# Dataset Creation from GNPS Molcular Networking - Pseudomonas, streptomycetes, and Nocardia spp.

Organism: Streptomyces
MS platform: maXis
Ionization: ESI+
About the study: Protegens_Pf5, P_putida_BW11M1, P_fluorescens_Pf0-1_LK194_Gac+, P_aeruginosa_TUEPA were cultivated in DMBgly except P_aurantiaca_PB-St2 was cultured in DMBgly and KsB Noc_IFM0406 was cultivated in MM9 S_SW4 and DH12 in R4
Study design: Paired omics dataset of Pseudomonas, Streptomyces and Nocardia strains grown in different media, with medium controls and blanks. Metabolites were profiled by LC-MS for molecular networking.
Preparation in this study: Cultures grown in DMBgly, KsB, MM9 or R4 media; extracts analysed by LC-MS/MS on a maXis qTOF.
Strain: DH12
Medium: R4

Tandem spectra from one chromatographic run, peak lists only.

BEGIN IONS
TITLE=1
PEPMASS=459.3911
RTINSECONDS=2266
71.0601 30
71.0866 9
83.0850 20
90.9771 7
112.0374 9
119.0155 9
124.1114 8
143.0165 24
182.1921 9
196.2069 15
208.2054 6
224.2367 8
266.2841 100
267.2874 23
284.2963 10
395.2296 6
457.3479 13
459.3848 11
END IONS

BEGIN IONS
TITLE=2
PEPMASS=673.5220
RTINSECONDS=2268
59.0490 5
81.0310 9
99.0806 6
103.0756 6
115.0751 8
117.0915 9
233.1747 5
375.2361 4
433.2776 5
447.2931 5
477.3024 5
491.3189 6
505.3346 5
549.3625 6
605.5106 5
607.4061 5
642.4250 5
673.5240 100
END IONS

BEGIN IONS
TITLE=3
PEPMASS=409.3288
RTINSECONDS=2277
90.9766 11
135.0036 10
284.2954 100
285.2982 19
343.2213 11
366.3740 86
367.3773 28
368.3774 6
409.3268 7
END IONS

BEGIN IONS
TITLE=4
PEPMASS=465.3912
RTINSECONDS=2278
59.0606 1
90.9765 2
101.0712 22
102.0719 1
102.1287 2
104.0087 1
158.9641 1
299.1823 1
327.2328 1
328.2346 2
329.1752 1
329.2473 1
373.2192 1
395.2278 1
427.3572 1
463.2959 1
463.3765 1
465.3922 100
END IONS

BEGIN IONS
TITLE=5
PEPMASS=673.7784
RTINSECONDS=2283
59.0489 64
81.0312 100
89.0598 76
99.0803 54
103.0751 62
117.0920 51
387.2347 57
389.2508 67
433.2778 93
447.2921 66
477.3019 52
491.3192 88
549.3620 83
563.3740 59
607.4029 99
642.4261 75
651.4301 52
665.4488 61
END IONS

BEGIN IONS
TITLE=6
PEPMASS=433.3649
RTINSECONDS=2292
90.9770 100
95.0869 5
158.9645 24
162.9986 16
187.0904 4
225.0698 5
226.9531 28
227.9568 5
233.1118 6
295.1230 4
310.2189 12
393.2507 5
430.3201 12
430.3455 5
431.2597 11
431.3045 6
431.3353 7
433.3659 19
END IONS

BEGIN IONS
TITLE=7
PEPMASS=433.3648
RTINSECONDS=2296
71.0860 14
85.1002 11
89.0586 7
90.9769 100
123.1187 8
158.9651 45
162.0495 6
162.9972 10
226.9524 29
263.2032 7
301.1369 6
310.2177 6
319.0501 5
350.2446 6
364.2662 6
430.3208 16
431.3289 7
433.3645 45
END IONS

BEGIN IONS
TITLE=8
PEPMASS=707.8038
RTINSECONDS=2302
73.0284 88
81.0312 68
89.0599 97
99.0804 98
101.0604 76
103.0751 78
115.0759 89
117.0915 100
389.2524 61
447.2940 66
491.3195 80
535.3475 61
549.3646 77
593.3885 70
607.4018 70
642.4246 66
651.4302 72
665.4470 69
END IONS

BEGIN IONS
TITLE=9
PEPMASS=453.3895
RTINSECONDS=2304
69.0694 3
74.0593 2
90.9766 4
158.9643 2
182.0187 4
189.0193 2
198.9959 3
247.0695 2
301.1459 2
304.9894 1
309.2201 1
318.0467 1
326.2145 4
399.4358 2
411.2722 2
413.2667 3
450.4146 2
453.3920 100
END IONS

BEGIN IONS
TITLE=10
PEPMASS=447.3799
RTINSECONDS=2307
89.0590 12
90.9774 26
106.9511 51
107.9667 15
158.9648 12
176.0650 12
226.9525 23
241.0414 11
243.9393 13
315.0023 16
321.2007 12
377.3043 11
408.3637 12
445.2408 12
445.2735 17
445.3264 18
445.3649 30
447.3830 100
END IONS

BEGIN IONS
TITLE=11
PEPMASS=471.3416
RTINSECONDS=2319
90.9767 4
123.1141 2
135.0039 8
156.1355 2
191.0300 7
198.9974 4
216.9693 3
230.9845 2
266.9831 3
270.9769 3
272.9689 2
283.2604 2
291.1399 2
303.1358 2
452.3491 2
469.3146 7
469.3854 16
471.3425 100
END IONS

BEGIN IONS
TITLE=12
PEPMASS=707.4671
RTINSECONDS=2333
59.0489 67
81.0312 92
87.0437 54
99.0804 81
103.0758 56
115.0759 100
117.0909 89
208.1374 46
433.2774 74
491.3202 77
549.3618 76
563.3765 51
593.3887 47
607.4052 44
642.4251 69
651.4301 48
665.4449 62
707.4663 78
END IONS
